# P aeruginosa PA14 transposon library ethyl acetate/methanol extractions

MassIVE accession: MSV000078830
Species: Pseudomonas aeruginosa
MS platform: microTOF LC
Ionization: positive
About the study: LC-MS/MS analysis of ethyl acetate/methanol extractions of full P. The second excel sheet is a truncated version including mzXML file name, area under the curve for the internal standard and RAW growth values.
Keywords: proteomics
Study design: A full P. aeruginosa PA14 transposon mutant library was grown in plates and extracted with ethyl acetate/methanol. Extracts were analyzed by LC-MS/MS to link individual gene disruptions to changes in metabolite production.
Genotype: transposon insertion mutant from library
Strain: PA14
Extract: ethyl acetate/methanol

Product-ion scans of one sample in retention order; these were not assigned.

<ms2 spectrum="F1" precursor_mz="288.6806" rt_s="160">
<mz_array>70.0459 83.0419 86.0846 110.0617 116.0623 178.1280 223.1540 224.1559 234.1252 251.1482</mz_array>
<intensity_array>20 10 10 100 31 73 87 8 10 29</intensity_array>
</ms2>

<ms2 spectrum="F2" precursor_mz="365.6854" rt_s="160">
<mz_array>84.0676 120.0702 130.0796 147.1052 167.0760 217.1286 226.1474 244.1622 268.1003 285.1026</mz_array>
<intensity_array>12 26 12 38 100 28 10 62 7 9</intensity_array>
</ms2>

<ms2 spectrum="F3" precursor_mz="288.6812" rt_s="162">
<mz_array>70.0484 86.0821 95.0512 110.0618 116.0599 178.1300 206.1236 223.1537 224.1541 251.1522</mz_array>
<intensity_array>8 8 10 96 26 63 18 100 11 22</intensity_array>
</ms2>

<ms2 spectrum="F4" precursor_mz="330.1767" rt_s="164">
<mz_array>70.0492 72.0665 120.0717 141.0943 169.0935 199.1080 217.1322 245.1280 270.1611 298.1554</mz_array>
<intensity_array>22 24 30 47 57 23 28 24 34 100</intensity_array>
</ms2>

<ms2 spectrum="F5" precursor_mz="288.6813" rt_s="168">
<mz_array>70.0512 86.0844 95.0458 110.0613 116.0653 178.1284 179.1452 223.1525 251.1503 252.1565</mz_array>
<intensity_array>11 9 7 100 10 45 9 48 8 10</intensity_array>
</ms2>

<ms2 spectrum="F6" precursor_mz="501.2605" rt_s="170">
<mz_array>70.0466 136.0671 155.0775 183.1439 213.0842 217.1348 229.0964 230.1129 261.1259 337.2245</mz_array>
<intensity_array>23 31 32 58 28 20 37 100 26 36</intensity_array>
</ms2>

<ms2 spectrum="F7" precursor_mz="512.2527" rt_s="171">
<mz_array>119.0463 120.0664 136.0668 217.1286 229.1537 233.1313 245.1243 359.2086 462.2707 503.2788</mz_array>
<intensity_array>21 25 37 100 16 33 19 18 15 17</intensity_array>
</ms2>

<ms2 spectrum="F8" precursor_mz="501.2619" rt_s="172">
<mz_array>155.0750 183.1461 213.0865 217.1276 229.0968 230.1115 233.1264 240.1684 261.1228 337.2232</mz_array>
<intensity_array>42 28 28 24 21 100 24 22 29 35</intensity_array>
</ms2>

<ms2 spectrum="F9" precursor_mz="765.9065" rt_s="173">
<mz_array>127.0767 155.0747 183.1461 229.1515 230.1415 302.1494 337.2256 365.2200 530.2940 594.3270</mz_array>
<intensity_array>5 20 8 100 11 9 12 7 11 6</intensity_array>
</ms2>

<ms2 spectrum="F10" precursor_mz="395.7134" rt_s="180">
<mz_array>70.0474 120.0733 136.0692 155.0748 217.1294 229.1511 233.1290 245.1268 261.1265 302.1495</mz_array>
<intensity_array>34 34 65 46 100 31 56 37 49 25</intensity_array>
</ms2>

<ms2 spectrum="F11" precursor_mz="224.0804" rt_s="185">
<mz_array>152.0437 153.0393 170.0564 179.0552 180.0573 181.0722 197.0691 207.0519 208.0539 224.0786</mz_array>
<intensity_array>4 6 11 100 18 10 6 48 6 8</intensity_array>
</ms2>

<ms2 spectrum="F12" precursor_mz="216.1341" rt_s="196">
<mz_array>111.0338 120.0289 130.0639 141.0613 159.0624 160.0611 161.0686 172.0739 179.0598 216.1329</mz_array>
<intensity_array>5 5 4 6 99 7 5 14 5 100</intensity_array>
</ms2>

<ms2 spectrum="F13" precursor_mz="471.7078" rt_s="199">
<mz_array>183.1431 229.1556 241.1254 246.1399 247.0495 262.1100 319.0900 326.0503 344.0634 390.0722</mz_array>
<intensity_array>10 15 8 11 100 9 12 9 10 13</intensity_array>
</ms2>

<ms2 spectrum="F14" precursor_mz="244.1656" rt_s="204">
<mz_array>130.0755 154.0679 159.0627 168.0190 172.0671 173.0899 184.0677 197.0986 242.1564 244.1681</mz_array>
<intensity_array>14 8 37 9 18 8 12 7 7 100</intensity_array>
</ms2>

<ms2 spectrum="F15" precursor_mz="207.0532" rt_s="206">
<mz_array>75.0081 126.0259 128.0416 130.0280 152.0443 153.0431 170.0604 179.0570 180.0615 190.0221</mz_array>
<intensity_array>7 10 13 11 48 19 19 100 20 8</intensity_array>
</ms2>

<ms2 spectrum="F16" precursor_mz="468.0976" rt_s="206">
<mz_array>207.0530 219.0208 225.0663 237.0356 247.0480 248.0506 253.0444 255.0411 262.0497 273.0557</mz_array>
<intensity_array>18 4 6 3 100 7 16 4 6 9</intensity_array>
</ms2>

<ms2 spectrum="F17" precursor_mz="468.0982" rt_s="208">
<mz_array>158.0568 201.1635 207.0646 240.0570 241.1743 244.1278 247.0451 253.0444 262.0387 290.0196</mz_array>
<intensity_array>8 8 8 9 7 18 100 20 20 11</intensity_array>
</ms2>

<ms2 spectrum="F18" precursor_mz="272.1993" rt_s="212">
<mz_array>159.0604 160.0684 172.0705 175.0601 176.0613 184.0727 185.0756 186.0871 270.1830 272.1972</mz_array>
<intensity_array>43 13 10 11 9 31 20 13 41 100</intensity_array>
</ms2>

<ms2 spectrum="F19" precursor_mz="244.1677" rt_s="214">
<mz_array>92.0339 159.0621 160.0641 172.0684 175.0649 176.0615 188.0583 197.0714 242.1560 244.1693</mz_array>
<intensity_array>7 43 8 21 11 8 9 9 8 100</intensity_array>
</ms2>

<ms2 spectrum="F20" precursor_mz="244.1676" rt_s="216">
<mz_array>80.0369 128.0292 159.0626 168.0767 172.0707 173.0777 184.0737 186.0804 242.1528 244.1674</mz_array>
<intensity_array>8 8 68 6 30 15 15 8 16 100</intensity_array>
</ms2>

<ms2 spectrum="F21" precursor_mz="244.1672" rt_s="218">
<mz_array>146.0557 159.0618 160.0636 172.0695 174.0497 175.0564 184.0710 186.0896 242.1554 244.1679</mz_array>
<intensity_array>8 64 14 27 8 9 12 12 11 100</intensity_array>
</ms2>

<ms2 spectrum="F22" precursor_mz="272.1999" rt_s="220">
<mz_array>120.0359 159.0615 172.0717 175.0605 184.0719 185.0814 198.0858 214.1228 270.1857 272.1987</mz_array>
<intensity_array>6 41 16 6 19 11 7 5 33 100</intensity_array>
</ms2>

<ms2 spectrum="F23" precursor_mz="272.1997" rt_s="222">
<mz_array>159.0609 160.0595 168.0763 172.0715 175.0613 184.0727 185.0793 186.0816 270.1861 272.2010</mz_array>
<intensity_array>37 8 6 24 10 17 9 8 54 100</intensity_array>
</ms2>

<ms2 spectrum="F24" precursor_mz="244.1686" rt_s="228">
<mz_array>130.0565 159.0614 160.0643 172.0710 173.0735 175.0607 184.0731 185.0776 186.0803 244.1667</mz_array>
<intensity_array>5 66 4 12 6 4 9 3 4 100</intensity_array>
</ms2>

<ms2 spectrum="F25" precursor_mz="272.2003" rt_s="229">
<mz_array>159.0628 160.0660 172.0723 173.0755 175.0561 184.0730 185.0797 186.0874 270.1834 272.1999</mz_array>
<intensity_array>40 6 15 5 7 24 11 9 56 100</intensity_array>
</ms2>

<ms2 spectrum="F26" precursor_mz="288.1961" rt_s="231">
<mz_array>159.0610 160.0668 172.0704 175.0594 184.0749 198.0838 270.1834 271.1870 286.1814 288.1964</mz_array>
<intensity_array>75 27 16 12 13 27 100 20 24 71</intensity_array>
</ms2>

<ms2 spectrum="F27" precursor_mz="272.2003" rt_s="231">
<mz_array>159.0616 160.0662 168.0756 172.0698 184.0697 185.0797 186.0870 188.0680 270.1839 272.2008</mz_array>
<intensity_array>44 9 6 18 28 23 5 6 41 100</intensity_array>
</ms2>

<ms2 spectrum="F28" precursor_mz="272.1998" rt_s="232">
<mz_array>159.0635 160.0655 168.0767 172.0717 173.0746 184.0704 185.0767 186.0854 270.1850 272.1992</mz_array>
<intensity_array>31 8 6 26 6 31 22 8 49 100</intensity_array>
</ms2>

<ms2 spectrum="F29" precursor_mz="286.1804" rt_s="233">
<mz_array>146.0531 159.0616 175.0604 184.0703 198.0879 202.0848 216.1048 270.1843 284.1986 286.1808</mz_array>
<intensity_array>20 61 52 24 25 23 19 22 25 100</intensity_array>
</ms2>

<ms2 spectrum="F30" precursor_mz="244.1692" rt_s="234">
<mz_array>130.0547 159.0615 160.0680 168.0748 172.0704 173.0767 184.0724 185.0782 242.1539 244.1690</mz_array>
<intensity_array>3 77 7 4 22 6 25 23 17 100</intensity_array>
</ms2>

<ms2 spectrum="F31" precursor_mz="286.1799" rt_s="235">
<mz_array>159.0607 162.0538 175.0574 176.0615 184.0706 186.0505 188.0636 198.0920 199.0818 286.1810</mz_array>
<intensity_array>22 17 67 24 21 26 26 38 18 100</intensity_array>
</ms2>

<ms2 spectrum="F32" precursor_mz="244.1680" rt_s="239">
<mz_array>159.0617 160.0614 172.0674 173.0717 175.0446 184.0728 185.0720 186.0525 188.0592 244.1682</mz_array>
<intensity_array>85 7 28 4 4 4 3 10 4 100</intensity_array>
</ms2>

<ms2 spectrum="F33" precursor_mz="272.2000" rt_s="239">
<mz_array>159.0608 160.0672 168.0753 172.0700 184.0715 185.0774 186.0850 198.0881 270.1854 272.2009</mz_array>
<intensity_array>33 6 6 21 22 13 5 5 40 100</intensity_array>
</ms2>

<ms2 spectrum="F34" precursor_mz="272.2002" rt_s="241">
<mz_array>159.0634 160.0649 172.0716 175.0586 184.0722 185.0789 186.0847 198.0907 270.1858 272.2003</mz_array>
<intensity_array>40 10 22 7 28 25 8 6 55 100</intensity_array>
</ms2>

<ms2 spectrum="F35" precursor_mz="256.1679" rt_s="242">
<mz_array>146.0507 147.0557 159.0598 172.0705 175.0566 184.0766 185.0756 186.0486 188.0689 200.0659</mz_array>
<intensity_array>33 28 61 27 100 34 18 96 28 29</intensity_array>
</ms2>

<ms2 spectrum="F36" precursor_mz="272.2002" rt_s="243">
<mz_array>159.0622 160.0665 168.0757 172.0706 175.0587 184.0720 185.0803 186.0803 270.1847 272.2010</mz_array>
<intensity_array>43 6 9 20 6 26 13 8 36 100</intensity_array>
</ms2>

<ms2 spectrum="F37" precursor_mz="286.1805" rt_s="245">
<mz_array>146.0540 147.0579 159.0619 160.0645 172.0670 175.0596 184.0687 186.0585 188.0667 198.0901</mz_array>
<intensity_array>50 47 100 28 51 100 45 29 32 65</intensity_array>
</ms2>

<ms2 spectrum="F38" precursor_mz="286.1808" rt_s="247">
<mz_array>146.0529 158.0521 159.0642 162.0471 175.0563 184.0711 188.0634 198.0838 199.0875 201.0735</mz_array>
<intensity_array>17 26 67 49 100 42 19 31 18 19</intensity_array>
</ms2>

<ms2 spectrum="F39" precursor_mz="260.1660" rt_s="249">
<mz_array>146.0540 147.0614 148.0641 175.0587 176.0630 186.0518 188.0664 189.0704 258.1755 260.1647</mz_array>
<intensity_array>5 8 1 40 5 2 9 2 1 100</intensity_array>
</ms2>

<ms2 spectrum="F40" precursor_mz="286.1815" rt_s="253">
<mz_array>159.0603 175.0552 183.0611 184.0715 186.0578 188.0675 198.0888 226.1196 284.1967 286.1793</mz_array>
<intensity_array>49 22 15 23 24 27 40 15 15 100</intensity_array>
</ms2>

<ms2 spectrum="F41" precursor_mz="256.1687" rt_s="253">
<mz_array>159.0633 172.0687 173.0745 175.0555 176.0611 184.0725 185.0772 186.0517 188.0692 256.1672</mz_array>
<intensity_array>100 55 15 44 15 57 41 99 15 63</intensity_array>
</ms2>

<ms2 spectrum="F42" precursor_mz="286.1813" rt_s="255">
<mz_array>158.0525 159.0618 162.0476 172.0688 175.0587 184.0701 185.0784 186.0596 198.0868 286.1797</mz_array>
<intensity_array>12 30 15 21 29 28 14 16 33 100</intensity_array>
</ms2>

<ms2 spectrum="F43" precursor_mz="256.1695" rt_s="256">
<mz_array>146.0504 147.0591 159.0626 172.0731 174.0525 175.0581 184.0732 186.0524 187.0562 188.0666</mz_array>
<intensity_array>12 28 20 11 15 28 8 100 10 13</intensity_array>
</ms2>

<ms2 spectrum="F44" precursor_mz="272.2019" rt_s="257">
<mz_array>159.0629 160.0649 168.0774 172.0708 173.0772 184.0714 185.0787 186.0847 270.1847 272.2018</mz_array>
<intensity_array>62 6 7 26 7 35 22 8 57 100</intensity_array>
</ms2>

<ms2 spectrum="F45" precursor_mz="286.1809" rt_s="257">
<mz_array>159.0621 162.0491 172.0707 175.0575 183.0667 184.0713 188.0665 198.0883 240.1362 286.1806</mz_array>
<intensity_array>42 24 26 46 14 43 15 42 13 100</intensity_array>
</ms2>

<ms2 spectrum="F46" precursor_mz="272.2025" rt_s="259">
<mz_array>159.0636 160.0667 168.0765 172.0725 173.0774 184.0725 185.0788 186.0861 270.1868 272.2019</mz_array>
<intensity_array>48 7 8 25 5 37 25 10 45 100</intensity_array>
</ms2>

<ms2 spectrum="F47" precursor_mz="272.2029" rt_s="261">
<mz_array>159.0627 160.0657 168.0763 172.0711 173.0774 184.0718 185.0785 186.0850 270.1859 272.2017</mz_array>
<intensity_array>40 7 7 21 5 28 25 9 44 100</intensity_array>
</ms2>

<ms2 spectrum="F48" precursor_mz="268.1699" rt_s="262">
<mz_array>158.0537 159.0618 160.0675 168.0748 172.0713 184.0720 185.0791 186.0872 198.0873 199.0977</mz_array>
<intensity_array>3 35 4 19 16 100 58 16 10 3</intensity_array>
</ms2>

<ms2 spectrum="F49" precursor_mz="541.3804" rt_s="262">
<mz_array>159.0603 172.0717 211.0926 237.1231 270.1843 271.1905 272.1997 273.2050 274.1977 287.1791</mz_array>
<intensity_array>2 3 2 2 100 17 80 19 2 2</intensity_array>
</ms2>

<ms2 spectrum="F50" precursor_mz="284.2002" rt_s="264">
<mz_array>159.0613 172.0701 175.0611 183.0614 184.0710 185.0798 186.0510 198.0865 202.0842 284.2018</mz_array>
<intensity_array>78 26 22 27 51 22 75 100 28 32</intensity_array>
</ms2>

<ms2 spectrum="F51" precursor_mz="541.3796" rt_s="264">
<mz_array>186.0872 189.0730 270.1830 271.1902 272.1981 272.9482 273.2038 286.1830 289.1948 537.0608</mz_array>
<intensity_array>4 2 100 16 80 2 9 3 2 2</intensity_array>
</ms2>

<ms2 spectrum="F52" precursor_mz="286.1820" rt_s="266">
<mz_array>159.0617 162.0489 172.0703 175.0577 183.0640 184.0707 185.0782 198.0876 199.0923 286.1800</mz_array>
<intensity_array>52 19 19 18 13 38 15 45 14 100</intensity_array>
</ms2>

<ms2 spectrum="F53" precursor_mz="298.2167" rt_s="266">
<mz_array>158.0535 159.0593 160.0659 172.0688 173.0778 185.0798 198.0877 210.0931 296.1984 298.2161</mz_array>
<intensity_array>6 39 8 36 8 5 10 8 12 100</intensity_array>
</ms2>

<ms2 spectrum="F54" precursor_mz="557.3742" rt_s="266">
<mz_array>270.1834 271.1827 272.1980 273.2036 286.1783 287.1802 288.1904 289.1966 391.0116 399.0816</mz_array>
<intensity_array>35 12 73 15 100 29 27 8 6 5</intensity_array>
</ms2>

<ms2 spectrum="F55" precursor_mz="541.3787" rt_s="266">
<mz_array>184.0753 270.1826 271.1837 272.1982 273.2032 286.1760 288.1974 346.2291 370.3686 438.1696</mz_array>
<intensity_array>3 100 12 87 10 16 5 3 3 4</intensity_array>
</ms2>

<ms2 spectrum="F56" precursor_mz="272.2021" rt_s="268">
<mz_array>159.0630 160.0678 168.0758 172.0714 175.0585 184.0725 185.0783 186.0863 270.1862 272.2018</mz_array>
<intensity_array>48 9 6 22 7 32 21 9 43 100</intensity_array>
</ms2>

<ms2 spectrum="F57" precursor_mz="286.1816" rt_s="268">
<mz_array>158.0532 159.0625 162.0499 172.0721 175.0591 183.0639 184.0723 188.0690 198.0877 286.1813</mz_array>
<intensity_array>13 60 18 17 31 15 25 14 42 100</intensity_array>
</ms2>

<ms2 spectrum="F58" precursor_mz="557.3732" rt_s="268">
<mz_array>185.0808 196.8212 270.1837 271.1871 272.2002 273.2030 284.2126 286.1808 287.1836 288.1955</mz_array>
<intensity_array>11 8 96 29 100 15 16 55 8 49</intensity_array>
</ms2>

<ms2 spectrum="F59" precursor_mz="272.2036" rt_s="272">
<mz_array>159.0639 160.0670 168.0759 172.0725 173.0769 184.0728 185.0787 186.0859 270.1860 272.2029</mz_array>
<intensity_array>41 8 3 27 5 21 12 6 22 100</intensity_array>
</ms2>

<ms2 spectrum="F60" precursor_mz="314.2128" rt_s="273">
<mz_array>158.0598 159.0634 160.0671 162.0491 172.0732 175.0594 184.0708 188.0653 312.2000 314.2096</mz_array>
<intensity_array>22 45 17 18 24 12 17 17 13 100</intensity_array>
</ms2>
